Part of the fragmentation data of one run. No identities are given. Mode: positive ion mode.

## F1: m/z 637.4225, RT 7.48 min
139.113	27
149.100	19
215.127	18
237.218	16
257.156	17
337.099	21
634.449	27
635.413	25
635.422	19
637.429	100

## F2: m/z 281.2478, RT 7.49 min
111.118	81
122.109	100
125.134	81
127.110	92
179.140	81
181.164	74
197.154	73
245.227	66
263.239	87
281.244	62

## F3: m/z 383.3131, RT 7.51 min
133.064	16
147.065	16
147.122	29
151.117	21
159.114	17
213.163	22
239.111	16
312.273	17
367.337	55
383.316	100

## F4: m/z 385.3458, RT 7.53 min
159.120	33
188.147	31
233.225	33
240.968	30
259.165	31
338.347	39
340.334	32
367.336	54
383.310	83
385.343	100

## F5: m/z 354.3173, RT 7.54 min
125.133	46
135.116	45
180.154	36
193.162	34
226.220	35
293.269	41
313.290	39
331.309	100
335.283	42
354.315	79

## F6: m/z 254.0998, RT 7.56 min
101.094	12
120.078	10
125.063	13
163.078	18
172.097	100
173.102	13
194.079	15
213.123	10
219.212	10
254.097	70

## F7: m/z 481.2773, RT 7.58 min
95.085	21
107.086	14
138.095	15
207.100	30
211.151	14
425.214	20
465.374	18
466.384	22
479.336	20
481.278	100

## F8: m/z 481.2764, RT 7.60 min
133.085	15
159.117	11
189.161	11
207.098	14
443.349	17
463.369	11
478.370	11
479.270	11
479.337	17
481.279	100

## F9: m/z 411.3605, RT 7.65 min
85.101	36
174.103	38
175.111	53
231.184	37
280.304	39
287.196	40
393.352	81
396.338	41
409.331	34
411.361	100

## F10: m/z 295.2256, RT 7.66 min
95.081	79
121.104	89
125.093	79
154.128	80
158.969	74
182.091	70
185.097	73
221.150	78
277.220	100
278.212	66

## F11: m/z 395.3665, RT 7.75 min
111.115	28
147.116	25
255.217	21
261.259	18
307.283	24
349.191	24
350.344	29
372.201	24
393.372	28
395.366	100

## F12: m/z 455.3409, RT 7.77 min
109.100	8
133.097	8
215.145	10
231.145	8
233.149	9
245.230	9
437.338	15
438.349	10
453.346	9
455.338	100

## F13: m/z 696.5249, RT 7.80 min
133.087	24
148.109	10
181.153	9
285.221	10
309.279	100
310.284	10
311.286	9
677.505	10
694.475	10
696.523	37

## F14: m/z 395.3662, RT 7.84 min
95.084	21
133.103	25
139.147	20
145.102	14
147.116	31
149.134	17
159.113	15
239.243	14
393.354	24
395.370	100

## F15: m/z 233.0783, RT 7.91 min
87.044	24
102.098	21
130.082	21
172.096	84
173.096	26
188.096	17
190.015	21
191.033	14
226.914	24
233.078	100

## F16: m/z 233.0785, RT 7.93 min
87.044	17
88.047	17
130.061	14
155.107	13
158.090	15
172.096	81
173.100	15
175.096	12
175.114	13
233.078	100

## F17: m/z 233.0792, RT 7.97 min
87.043	15
130.079	7
150.073	8
162.075	12
172.096	26
172.125	18
175.006	3
191.091	13
217.139	12
233.080	100

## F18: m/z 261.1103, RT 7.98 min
101.058	87
111.041	92
133.078	60
188.110	80
203.171	82
235.067	68
243.096	100
243.149	67
259.159	92
259.188	95

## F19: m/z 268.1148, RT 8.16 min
161.033	39
171.088	28
172.095	24
178.094	16
186.112	74
187.114	25
194.072	29
208.094	24
209.220	31
268.116	100

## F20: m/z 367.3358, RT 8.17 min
131.087	16
133.100	21
135.116	19
145.102	22
147.116	16
213.165	22
273.966	10
335.146	11
365.135	20
367.335	100

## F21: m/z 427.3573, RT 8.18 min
95.087	61
109.100	46
121.102	83
177.168	54
201.154	69
215.178	56
219.207	53
367.338	62
425.344	86
425.371	100

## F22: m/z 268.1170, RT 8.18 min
101.060	22
127.092	23
163.134	22
172.101	30
186.115	77
209.079	19
228.147	20
249.148	24
250.148	21
268.116	100

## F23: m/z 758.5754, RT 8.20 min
243.210	75
459.323	74
460.319	39
560.503	54
722.553	63
723.557	55
755.441	43
755.566	78
756.570	100
758.571	39

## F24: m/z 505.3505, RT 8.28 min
236.172	21
261.109	32
333.317	28
361.271	20
383.338	22
463.354	44
481.355	27
488.404	23
503.351	21
505.350	100

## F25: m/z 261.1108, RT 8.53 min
126.868	2
153.093	5
184.104	4
190.130	7
196.992	5
220.120	4
228.168	4
261.113	100

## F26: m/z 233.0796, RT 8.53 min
87.045	23
158.088	12
172.095	44
173.099	9
173.136	11
177.101	11
204.113	5
217.130	9
218.124	9
233.077	100

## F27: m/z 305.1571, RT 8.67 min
124.038	26
165.124	29
179.125	24
180.079	27
200.102	30
245.103	30
263.150	26
271.081	24
303.154	32
305.157	100

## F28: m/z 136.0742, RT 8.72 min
109.074	8
136.072	100

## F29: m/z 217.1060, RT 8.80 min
112.080	16
138.093	18
139.834	19
144.112	15
158.084	19
172.099	19
174.097	13
188.139	15
199.080	18
217.105	100

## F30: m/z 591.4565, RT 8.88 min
100.085	7
172.097	7
186.092	7
205.060	6
243.043	7
335.217	9
335.251	9
365.151	6
589.444	39
591.459	100

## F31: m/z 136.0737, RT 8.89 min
94.062	29
108.069	11
117.958	29
119.062	33
131.072	14
136.074	100

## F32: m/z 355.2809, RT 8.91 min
114.089	17
158.966	13
199.183	16
227.211	14
283.164	16
294.292	13
338.349	14
353.306	15
353.350	65
355.282	100

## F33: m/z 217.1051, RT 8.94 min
80.949	11
122.044	9
141.066	12
157.890	9
159.089	8
175.101	9
177.109	8
200.026	9
201.113	11
217.105	100

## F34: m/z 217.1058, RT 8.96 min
82.946	25
108.065	22
116.989	2
134.077	23
144.100	30
158.078	14
165.096	22
174.003	2
189.133	17
217.105	100

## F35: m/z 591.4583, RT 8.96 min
195.098	19
206.129	18
306.145	16
331.299	16
335.224	23
545.244	16
583.458	18
588.425	24
589.438	38
591.458	100

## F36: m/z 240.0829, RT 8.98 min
99.117	18
152.047	22
158.081	28
163.071	16
172.098	71
181.089	19
198.099	24
217.939	17
222.104	23
240.085	100

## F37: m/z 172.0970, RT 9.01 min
87.057	28
94.058	21
116.070	18
127.083	19
152.968	46
172.100	100

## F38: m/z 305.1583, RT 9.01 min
89.026	22
118.969	12
124.036	18
138.911	13
142.985	17
175.056	14
218.918	11
220.067	14
287.244	13
305.155	100

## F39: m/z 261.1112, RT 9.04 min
130.086	7
137.106	6
160.119	7
183.077	7
202.127	7
215.131	9
233.175	7
243.196	7
259.115	9
261.113	100

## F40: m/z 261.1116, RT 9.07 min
176.121	6
179.088	4
183.104	5
184.101	5
189.988	7
200.063	3
202.101	5
256.045	1
258.795	3
261.115	100

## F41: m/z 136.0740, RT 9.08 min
96.059	44
109.037	33
136.073	100

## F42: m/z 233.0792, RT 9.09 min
87.041	12
128.069	9
131.059	10
172.096	31
185.890	17
190.089	10
191.091	11
191.124	10
216.074	13
233.079	100

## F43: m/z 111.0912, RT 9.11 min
110.073	45
110.106	23
111.067	39
111.092	100
111.125	2
111.150	4

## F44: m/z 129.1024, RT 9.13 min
110.073	15
129.103	100

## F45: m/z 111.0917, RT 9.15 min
95.050	13
111.093	100

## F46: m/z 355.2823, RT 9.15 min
124.084	25
143.114	20
173.079	22
190.070	21
212.190	21
262.161	23
337.202	21
353.268	23
353.356	32
355.281	100

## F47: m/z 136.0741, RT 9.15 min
96.080	100
109.079	87
117.964	74

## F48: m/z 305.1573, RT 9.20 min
138.060	18
163.000	13
180.077	12
184.876	12
213.103	11
213.161	17
243.136	14
269.016	12
274.131	16
305.158	100

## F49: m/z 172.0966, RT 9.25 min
87.044	53
95.064	33
102.050	38
110.069	40
154.094	55
155.070	38
172.100	100

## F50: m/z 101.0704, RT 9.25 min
101.071	100
101.090	21

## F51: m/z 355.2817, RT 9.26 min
161.019	11
172.097	15
235.155	17
240.130	17
241.228	15
309.176	14
340.356	12
353.091	15
353.340	23
355.282	100

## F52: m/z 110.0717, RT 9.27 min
93.045	17
110.073	100

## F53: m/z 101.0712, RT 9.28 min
100.073	4
100.513	19
101.072	100
101.120	17
101.310	7

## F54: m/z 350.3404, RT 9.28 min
90.976	19
95.085	18
172.097	19
196.170	20
229.929	18
233.226	19
250.256	25
251.131	23
348.173	21
350.343	100

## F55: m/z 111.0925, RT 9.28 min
85.880	14
111.091	100

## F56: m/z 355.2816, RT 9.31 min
90.980	28
149.858	24
157.139	21
207.103	22
217.083	31
293.168	22
310.315	19
313.301	19
338.309	21
355.282	100

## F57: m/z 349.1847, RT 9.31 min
119.084	17
124.087	19
125.134	18
135.843	22
233.226	14
239.095	14
292.110	16
303.331	16
334.298	26
349.182	100

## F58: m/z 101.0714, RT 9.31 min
100.071	26
100.113	24
101.072	100
101.110	20

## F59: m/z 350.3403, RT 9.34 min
95.091	19
110.104	19
112.049	21
133.101	26
141.128	18
151.101	20
213.073	21
306.138	22
321.314	42
350.342	100

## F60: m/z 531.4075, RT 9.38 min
105.001	100
119.088	30
123.009	29
133.042	33
226.958	34
273.186	65
346.228	32
513.380	36
529.366	31
531.402	81

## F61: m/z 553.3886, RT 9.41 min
163.132	12
279.263	12
313.181	45
314.186	12
327.179	12
524.813	11
529.167	11
550.622	16
551.629	12
553.390	100

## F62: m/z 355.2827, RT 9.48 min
124.087	20
137.132	21
209.229	19
242.851	18
292.304	19
315.200	18
321.276	20
342.366	20
353.354	39
355.284	100

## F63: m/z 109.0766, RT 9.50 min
109.001	41
109.016	26
109.077	100
109.099	7

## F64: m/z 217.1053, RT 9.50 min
158.084	11
162.115	9
171.193	7
172.104	7
176.100	8
178.004	8
183.107	10
189.139	8
201.116	8
217.106	100

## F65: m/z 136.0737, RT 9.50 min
93.043	22
94.055	39
97.042	27
118.067	33
136.076	100

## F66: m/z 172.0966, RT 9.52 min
87.056	48
172.097	100

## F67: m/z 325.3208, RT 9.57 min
97.102	15
158.018	17
158.961	31
189.054	15
192.109	15
211.180	15
267.151	17
308.306	17
323.231	15
325.324	100

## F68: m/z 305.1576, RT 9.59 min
107.978	8
133.076	7
184.101	10
193.985	6
219.127	10
237.190	8
246.156	9
247.969	10
258.069	11
305.160	100

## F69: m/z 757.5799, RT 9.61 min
97.102	5
203.128	5
283.262	8
355.250	6
753.611	6
754.423	5
754.644	7
755.446	7
756.009	5
757.579	100

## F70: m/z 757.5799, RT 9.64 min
181.995	8
227.200	9
233.142	8
337.101	8
396.371	7
753.514	8
754.658	8
754.764	8
755.447	8
757.583	100

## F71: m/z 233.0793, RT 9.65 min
87.042	14
122.152	12
130.082	11
172.098	35
173.096	10
174.126	9
190.901	23
215.166	10
216.115	9
233.079	100

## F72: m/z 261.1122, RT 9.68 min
90.977	19
139.071	7
177.117	8
186.116	8
215.122	7
219.136	9
224.251	9
225.142	8
259.119	7
261.114	100

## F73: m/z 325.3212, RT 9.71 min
82.950	33
158.962	100
163.994	36
192.115	25
192.873	38
240.157	25
284.290	25
287.992	36
290.027	27
325.322	88

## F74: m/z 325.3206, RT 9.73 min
90.978	60
158.961	39
183.220	43
256.108	48
267.281	45
269.134	43
281.067	38
307.144	44
323.171	40
325.323	100

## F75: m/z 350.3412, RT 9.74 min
97.102	21
138.095	25
148.121	19
163.145	20
168.162	20
198.065	20
223.109	18
321.326	18
333.298	25
350.344	100

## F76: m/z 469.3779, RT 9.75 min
80.948	21
270.074	18
287.165	24
288.181	17
332.026	17
337.092	16
467.281	18
467.320	16
467.359	17
469.379	100

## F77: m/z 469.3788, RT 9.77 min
90.978	14
176.063	13
184.898	13
197.065	14
268.114	14
337.108	19
382.171	14
467.252	14
467.427	17
469.383	100

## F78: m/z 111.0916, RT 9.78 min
110.073	32
110.957	15
111.068	14
111.092	100

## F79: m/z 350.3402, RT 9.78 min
83.989	12
151.094	21
151.117	13
168.098	13
185.106	13
266.187	13
282.148	13
321.314	16
333.303	21
350.341	100

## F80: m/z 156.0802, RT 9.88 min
96.082	7
113.085	8
138.977	11
139.083	11
156.081	100

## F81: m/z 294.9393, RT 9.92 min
90.976	100
106.053	22
129.097	21
135.005	20
154.106	25
158.964	74
226.950	90
249.150	26
250.886	21
254.101	26

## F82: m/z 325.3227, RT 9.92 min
86.101	10
90.976	27
158.963	15
170.135	11
178.124	11
188.909	11
197.112	12
239.105	13
260.066	11
325.320	100

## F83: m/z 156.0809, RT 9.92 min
88.928	5
97.073	7
98.098	8
133.979	1
139.073	7
144.851	8
145.064	9
156.082	100

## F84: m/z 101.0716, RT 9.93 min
82.939	12
84.317	15
95.417	10
101.071	100

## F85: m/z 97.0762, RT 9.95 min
96.080	20
96.494	24
97.078	100

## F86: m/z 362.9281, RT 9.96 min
90.977	53
158.964	39
163.079	18
226.953	100
248.154	15
249.110	16
286.234	18
294.821	19
320.158	33
361.192	17

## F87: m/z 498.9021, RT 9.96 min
90.973	28
155.056	34
182.900	31
183.085	30
221.115	42
226.952	100
254.137	27
261.112	33
407.275	49
497.256	28

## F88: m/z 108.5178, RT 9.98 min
87.004	53
88.002	39
93.058	48
97.028	54
98.013	100
100.952	33
103.024	30

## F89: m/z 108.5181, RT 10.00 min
86.004	32
86.946	19
87.004	40
92.005	16
94.946	18
96.011	25
98.014	100
99.013	52
99.948	18
100.014	19

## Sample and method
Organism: Homo sapiens
Mass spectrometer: maXis (Bruker Daltonics maXis series)
Preparation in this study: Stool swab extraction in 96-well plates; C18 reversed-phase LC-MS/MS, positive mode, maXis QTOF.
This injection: material: human stool
Dataset: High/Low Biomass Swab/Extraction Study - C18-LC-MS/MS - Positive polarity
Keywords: HighBiomass, LowBiomass
Repository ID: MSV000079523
